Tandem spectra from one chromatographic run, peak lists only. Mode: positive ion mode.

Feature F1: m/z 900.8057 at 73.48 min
intense (above 50% of base peak): [664.9556]
faint (below 10%): [882.1866 883.1987]

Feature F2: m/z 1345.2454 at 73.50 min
intense (above 50% of base peak): [736.9724]
moderate (10-50%): [628.8579 666.8861 667.9944 680.8289 734.8581 736.3118 760.9637 762.9915 765.0153 787.0696 950.0803 1107.3009 1276.3431 1288.5187 1329.7228]
faint (below 10%): [680.0640 1319.8776]

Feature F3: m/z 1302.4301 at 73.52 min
intense (above 50% of base peak): [636.6999 637.7043 665.7355 666.7390]
moderate (10-50%): [638.7075 664.7315]

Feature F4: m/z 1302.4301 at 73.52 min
intense (above 50% of base peak): [636.9622 637.9304 664.9874 665.9744 666.9656]
moderate (10-50%): [638.9297]

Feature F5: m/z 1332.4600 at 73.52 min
intense (above 50% of base peak): [665.7357 666.7388 667.7421]
moderate (10-50%): [352.3936 353.3972 354.4001 664.7311 668.7469]
faint (below 10%): [647.7254 648.7303 649.7276]

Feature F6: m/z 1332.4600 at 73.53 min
intense (above 50% of base peak): [665.9771 666.9578 667.9456]
moderate (10-50%): [665.0040 668.9470]

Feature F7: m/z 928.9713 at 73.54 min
intense (above 50% of base peak): [912.2441 913.2230]
moderate (10-50%): [873.1510 874.1503 894.1565 895.2703 911.4534]
faint (below 10%): [869.2520 870.1647 871.2675 872.2667 884.1964 896.3927 902.3048 913.8358]

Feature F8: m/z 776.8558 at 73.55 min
intense (above 50% of base peak): [776.8581]
moderate (10-50%): [272.2947 300.3258]
faint (below 10%): [216.2321 254.2842 268.2997 282.3155 296.3309 356.3879 758.8476]

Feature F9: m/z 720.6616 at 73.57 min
intense (above 50% of base peak): [184.0730]
moderate (10-50%): [296.3317 338.3786 352.3918 356.3882 384.4191 702.7898]
faint (below 10%): [95.9907 109.1007 133.1478 234.0074 277.2784 354.3691 355.3777 369.3505 380.4284 408.4160]

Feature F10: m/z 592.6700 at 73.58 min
intense (above 50% of base peak): [592.6753]
moderate (10-50%): [591.6649]
faint (below 10%): [592.3429 592.3858 592.4282 592.4730 592.5136 592.8249 592.8635 592.9094 592.9493]

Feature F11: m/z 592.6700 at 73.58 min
intense (above 50% of base peak): [592.9182]
moderate (10-50%): [592.1273]

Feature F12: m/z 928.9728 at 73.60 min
intense (above 50% of base peak): [911.2521 912.2029]
moderate (10-50%): [872.0978 873.1194 894.2312 910.3397]
faint (below 10%): [871.1868 883.3239 893.2388 897.3440]

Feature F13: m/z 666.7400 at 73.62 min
intense (above 50% of base peak): [648.0692]
moderate (10-50%): [353.6682 649.0110]

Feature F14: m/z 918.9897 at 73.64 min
intense (above 50% of base peak): [884.2423 901.2711 902.2821]
moderate (10-50%): [594.9572 651.0289 866.3030 883.3738 900.2957]
faint (below 10%): [550.8610 563.9562 606.8322 619.9148 652.0634 667.5752 863.2004]

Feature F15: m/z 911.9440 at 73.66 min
intense (above 50% of base peak): [894.2180]
moderate (10-50%): [854.1448 876.2212 893.3364]
faint (below 10%): [838.0182 852.0117 856.1229 866.2133 870.2910 895.1326]

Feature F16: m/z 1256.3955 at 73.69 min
intense (above 50% of base peak): [695.8566 696.7770 1201.5260 1239.6362]
moderate (10-50%): [652.9302 653.9066 666.0116 670.9198 680.9644 694.9297 697.9866 975.2371 1049.6100 1183.6272 1197.5922 1199.6359 1210.6218 1212.6168]

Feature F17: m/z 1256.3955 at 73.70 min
intense (above 50% of base peak): [694.8598 695.8915 1238.5874]
moderate (10-50%): [666.8469 669.8812 680.8899 1196.5505 1200.4574 1239.6758]
faint (below 10%): [652.7827 653.7429 665.0438 720.3038 723.8597 1084.5869 1168.7472 1182.6725 1225.2009]

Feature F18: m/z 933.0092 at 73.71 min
intense (above 50% of base peak): [898.1752 915.3226 916.2689]
moderate (10-50%): [880.2767 914.2334]
faint (below 10%): [577.8522 578.8794 606.9758 634.9958 857.3872 858.3824 872.2542 873.2209 877.3627 878.1688 896.5549]

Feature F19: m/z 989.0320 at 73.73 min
intense (above 50% of base peak): [577.7017 578.7289 606.7367 688.8517 689.8613 690.8364 716.8879 973.1554]
moderate (10-50%): [605.7340 633.7784 634.7839 662.8581 687.8419 715.8878 934.0792 972.2944]
faint (below 10%): [661.8804 734.0413]

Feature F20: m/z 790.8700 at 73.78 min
intense (above 50% of base peak): [592.9188]
moderate (10-50%): [605.7687 773.1819 774.1176]
faint (below 10%): [534.7941 772.1179]

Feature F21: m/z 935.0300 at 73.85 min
intense (above 50% of base peak): [917.2888]
moderate (10-50%): [880.0306 900.2488]
faint (below 10%): [899.3159 916.4034 918.2916]

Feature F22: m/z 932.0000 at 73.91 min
intense (above 50% of base peak): [897.2534 914.2791 915.2308]
moderate (10-50%): [913.2350]
faint (below 10%): [259.3238 510.7463 578.8912 591.8484 606.8558 632.9174 871.3810 872.3098 876.2576 879.2561 886.3573 896.4373 898.2875 901.3157]

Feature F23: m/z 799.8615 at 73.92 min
intense (above 50% of base peak): [782.0922]
moderate (10-50%): [547.7948 668.0527 669.0399 716.0063 730.1835]
faint (below 10%): [561.7434 575.8271 589.9374 603.8778 617.8802 659.8695 667.0729 673.9476 687.9734 742.0057 744.0553 783.0802]

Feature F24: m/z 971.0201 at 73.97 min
intense (above 50% of base peak): [954.3066 955.2743]
moderate (10-50%): [915.1984 916.2083 936.3153 937.3271 953.2821]
faint (below 10%): [603.7585 687.9086 688.9876 689.8336 911.2882 912.2793 913.3768 914.2340 935.6395 938.4701]

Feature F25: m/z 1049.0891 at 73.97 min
intense (above 50% of base peak): [936.8376 992.8987]
moderate (10-50%): [935.8336]
faint (below 10%): [629.5176 880.7745 991.8958]

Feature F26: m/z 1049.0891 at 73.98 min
intense (above 50% of base peak): [993.2155]
moderate (10-50%): [937.1447]
faint (below 10%): [992.2751 1031.4465]

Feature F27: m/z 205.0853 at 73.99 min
intense (above 50% of base peak): [135.1727 187.2393]
moderate (10-50%): [115.9917 130.0800 159.2010 164.1221 169.1058 178.0547]
faint (below 10%): [86.9135 107.9420 125.1219 160.1043]

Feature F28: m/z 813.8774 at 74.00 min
intense (above 50% of base peak): [796.0634]
moderate (10-50%): [184.1265 561.8381 603.9355 631.8575 673.9961 716.0828 729.9713 743.9724 758.0493]
faint (below 10%): [505.6794 547.7844 575.8458 617.8947 646.0432 659.9281 688.0065 702.0448]

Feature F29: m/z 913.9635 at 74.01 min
intense (above 50% of base peak): [896.2433]
moderate (10-50%): [856.2593 878.1498 895.2262]
faint (below 10%): [854.1476 858.1893 864.1790 872.2845 882.2908 897.2638]

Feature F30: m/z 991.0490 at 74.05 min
intense (above 50% of base peak): [847.2339 936.1715 974.3650]
moderate (10-50%): [973.7217]
faint (below 10%): [577.6838 665.9764 691.8774 692.9625 718.9373 866.3140 937.0665 956.2626 975.3673]

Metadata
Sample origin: Homo sapiens
Mass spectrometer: LTQ Orbitrap Velos
Method: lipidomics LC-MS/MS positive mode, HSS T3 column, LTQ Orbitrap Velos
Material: primary human airway epithelial cells
Time: 24 h
Treatment: icMERS-CoV infection
Study: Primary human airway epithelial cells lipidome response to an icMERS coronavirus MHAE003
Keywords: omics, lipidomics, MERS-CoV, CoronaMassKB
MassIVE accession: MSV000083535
